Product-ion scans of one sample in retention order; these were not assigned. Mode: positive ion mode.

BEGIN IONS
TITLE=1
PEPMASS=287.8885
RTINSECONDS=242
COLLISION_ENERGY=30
69.071 51
111.117 100
112.121 12
END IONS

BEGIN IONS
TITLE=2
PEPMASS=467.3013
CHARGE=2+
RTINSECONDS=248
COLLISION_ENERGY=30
73.029 10
80.055 16
87.045 14
89.061 100
91.591 4
102.068 9
124.081 10
131.071 5
133.086 84
155.099 6
177.112 30
221.138 6
283.176 6
336.804 6
END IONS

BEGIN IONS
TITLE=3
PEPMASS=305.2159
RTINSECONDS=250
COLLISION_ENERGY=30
69.071 28
111.117 100
112.121 19
199.170 7
END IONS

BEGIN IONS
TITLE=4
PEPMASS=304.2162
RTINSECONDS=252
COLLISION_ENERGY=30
69.071 26
111.117 100
112.121 7
199.170 8
END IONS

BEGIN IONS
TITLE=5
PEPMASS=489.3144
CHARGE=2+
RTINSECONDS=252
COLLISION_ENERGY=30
73.029 13
80.055 8
87.045 14
89.061 100
91.593 13
97.066 7
99.044 8
102.068 11
113.060 6
124.081 10
133.086 89
134.090 8
168.216 6
175.097 7
177.112 32
207.101 6
221.139 7
394.474 6
523.844 8
595.775 8
781.862 8
917.041 6
END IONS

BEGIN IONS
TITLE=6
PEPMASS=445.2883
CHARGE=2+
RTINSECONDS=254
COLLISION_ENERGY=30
69.071 10
73.029 11
80.055 9
80.707 5
87.045 12
89.061 100
91.591 8
91.595 5
97.065 6
102.068 21
102.228 5
111.117 13
115.077 5
133.086 80
155.099 10
164.104 7
177.112 23
199.125 5
219.522 5
253.441 5
306.036 5
454.642 5
END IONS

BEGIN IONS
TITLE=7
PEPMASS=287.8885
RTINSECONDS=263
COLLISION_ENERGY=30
69.071 52
70.074 4
111.117 100
112.121 13
END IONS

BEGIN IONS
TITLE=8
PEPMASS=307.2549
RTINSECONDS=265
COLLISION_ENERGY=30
69.071 36
70.074 17
111.117 100
112.121 75
113.124 26
200.173 5
201.177 6
220.907 5
224.927 12
266.938 13
266.974 8
END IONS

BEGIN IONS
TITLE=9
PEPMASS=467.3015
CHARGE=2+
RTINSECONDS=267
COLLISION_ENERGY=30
73.029 11
80.055 14
87.045 15
89.061 100
90.064 5
102.068 12
107.071 4
115.076 4
124.081 9
125.618 4
133.086 83
146.094 5
155.099 10
155.703 4
164.104 5
177.112 32
221.139 8
283.177 5
309.976 5
505.600 5
512.303 4
640.809 5
END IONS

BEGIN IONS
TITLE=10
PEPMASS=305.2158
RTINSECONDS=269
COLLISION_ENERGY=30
69.071 29
111.117 100
112.121 18
199.170 6
END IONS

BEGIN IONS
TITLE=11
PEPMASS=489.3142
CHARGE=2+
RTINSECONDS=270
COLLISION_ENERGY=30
73.029 8
80.055 8
87.045 17
89.061 100
91.592 15
97.065 6
99.044 8
102.068 14
113.060 9
124.081 17
133.086 70
177.113 25
178.115 6
199.126 9
221.137 8
223.100 6
244.587 6
262.626 6
283.175 9
354.076 6
355.155 7
620.000 8
END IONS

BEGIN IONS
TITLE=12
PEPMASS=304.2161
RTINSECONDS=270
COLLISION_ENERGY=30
69.071 26
111.117 100
112.121 9
199.170 7
END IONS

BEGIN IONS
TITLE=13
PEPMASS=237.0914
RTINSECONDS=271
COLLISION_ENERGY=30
97.008 27
106.993 37
111.024 6
111.985 18
113.964 6
125.003 100
129.995 5
130.980 16
134.987 34
146.974 7
148.990 10
149.024 11
152.998 83
156.012 9
161.133 5
167.050 9
174.022 12
175.149 5
177.034 7
179.143 15
195.045 7
201.164 5
END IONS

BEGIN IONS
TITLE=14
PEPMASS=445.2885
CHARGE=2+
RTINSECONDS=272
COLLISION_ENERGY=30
69.071 8
73.029 11
80.055 10
87.045 11
89.061 100
90.064 6
91.593 16
101.061 6
102.068 18
111.118 9
113.060 6
124.081 7
125.061 6
133.086 80
155.099 8
164.105 7
177.112 36
199.126 6
203.128 9
336.803 11
359.029 7
876.542 6
END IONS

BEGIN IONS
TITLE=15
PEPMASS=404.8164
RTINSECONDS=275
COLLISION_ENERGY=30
99.045 26
113.061 29
223.062 29
318.865 33
331.132 100
336.805 27
336.876 64
END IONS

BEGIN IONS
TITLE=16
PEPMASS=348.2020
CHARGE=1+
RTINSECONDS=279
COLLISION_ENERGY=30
55.919 27
69.071 61
71.080 27
111.082 39
111.117 91
112.121 40
113.060 46
123.082 37
169.086 87
266.911 36
266.938 100
270.053 31
284.883 49
END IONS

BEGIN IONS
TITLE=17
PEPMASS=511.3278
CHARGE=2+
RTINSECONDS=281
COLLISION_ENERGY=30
73.029 16
73.065 12
80.056 15
87.045 13
89.061 100
91.589 10
91.594 48
108.809 14
122.669 10
122.829 11
133.086 93
149.117 12
155.099 12
155.833 11
177.113 33
218.216 11
266.156 11
785.827 14
END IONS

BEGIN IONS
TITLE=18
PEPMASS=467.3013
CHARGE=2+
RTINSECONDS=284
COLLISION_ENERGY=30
73.029 9
73.065 5
80.055 16
87.045 16
89.061 100
91.595 9
102.068 15
117.092 6
124.081 12
124.893 4
131.071 5
133.086 86
155.099 8
159.863 4
164.105 6
177.113 26
199.126 5
221.139 6
379.505 4
436.390 5
474.169 5
850.058 5
END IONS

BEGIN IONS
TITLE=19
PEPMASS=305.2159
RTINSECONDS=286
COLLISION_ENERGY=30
69.071 29
111.117 100
112.121 20
199.170 7
END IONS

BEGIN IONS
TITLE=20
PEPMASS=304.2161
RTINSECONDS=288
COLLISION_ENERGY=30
69.071 25
111.117 100
112.121 8
199.170 7
END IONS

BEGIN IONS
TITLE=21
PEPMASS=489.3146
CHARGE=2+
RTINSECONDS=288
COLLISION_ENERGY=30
73.029 7
80.055 9
80.464 6
83.440 6
87.045 14
89.061 100
91.590 7
91.595 9
97.065 6
99.045 8
102.068 7
124.081 14
130.290 6
133.086 70
134.089 10
150.717 6
169.086 8
177.113 22
199.127 7
221.140 6
474.340 6
750.788 7
END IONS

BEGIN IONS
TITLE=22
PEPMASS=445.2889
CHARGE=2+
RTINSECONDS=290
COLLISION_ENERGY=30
69.070 8
73.029 9
80.055 11
87.045 9
89.061 100
91.058 6
91.592 13
97.066 6
99.045 7
102.068 12
111.117 11
123.081 5
133.086 73
134.090 5
155.098 6
177.112 27
203.128 12
221.139 12
318.792 5
359.030 8
360.028 5
381.804 7
END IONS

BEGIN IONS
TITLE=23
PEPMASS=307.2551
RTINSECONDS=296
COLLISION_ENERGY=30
69.071 35
70.074 17
111.117 100
112.121 75
113.124 25
200.173 5
201.176 8
224.927 11
251.915 4
266.938 11
266.971 8
END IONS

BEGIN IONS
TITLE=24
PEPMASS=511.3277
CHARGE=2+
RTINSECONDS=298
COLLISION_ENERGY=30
78.164 12
79.298 14
89.061 100
91.590 14
91.595 17
95.559 11
116.546 12
133.086 86
138.759 13
176.048 13
177.113 23
177.929 14
294.923 15
311.650 13
338.803 20
749.756 17
960.243 16
END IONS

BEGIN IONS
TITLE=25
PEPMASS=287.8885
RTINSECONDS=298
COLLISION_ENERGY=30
69.071 53
111.117 100
112.121 13
END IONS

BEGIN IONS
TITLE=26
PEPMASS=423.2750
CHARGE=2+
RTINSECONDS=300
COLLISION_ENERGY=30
59.720 11
72.875 11
73.029 11
80.055 11
89.061 100
91.595 33
127.112 13
128.543 11
133.086 83
149.024 15
169.561 12
170.828 11
171.928 13
177.113 21
180.332 11
187.859 12
247.835 12
256.029 12
280.563 13
557.965 12
568.345 13
609.782 12
END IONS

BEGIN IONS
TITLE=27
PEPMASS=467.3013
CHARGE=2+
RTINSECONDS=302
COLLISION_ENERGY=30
73.029 7
80.055 13
87.045 10
89.061 100
90.064 4
91.591 7
97.066 4
102.068 16
116.422 4
124.081 13
133.086 74
155.099 7
177.113 25
221.138 5
298.388 4
336.804 5
348.844 4
357.223 4
442.053 4
603.614 4
675.904 5
END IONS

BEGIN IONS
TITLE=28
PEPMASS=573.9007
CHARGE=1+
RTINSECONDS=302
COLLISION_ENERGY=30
76.082 35
94.019 38
113.033 44
272.702 44
408.789 63
426.800 100
439.838 55
495.099 49
END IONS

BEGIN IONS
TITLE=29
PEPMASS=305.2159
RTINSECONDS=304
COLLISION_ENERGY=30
69.071 29
111.117 100
112.121 20
199.170 6
END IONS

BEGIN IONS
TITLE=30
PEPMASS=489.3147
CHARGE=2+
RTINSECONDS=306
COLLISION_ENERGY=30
71.048 6
72.807 8
73.029 12
80.055 16
82.658 6
84.845 6
87.045 14
89.061 100
91.591 7
91.595 7
97.065 6
102.068 16
113.060 7
124.081 8
132.739 6
133.086 87
177.112 30
774.426 7
END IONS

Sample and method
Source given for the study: Reticulitermes speratus
Mass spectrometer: Q Exactive
Run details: organism: Reticulitermes speratus; tissue: Queen food; isolate: QF_MT552
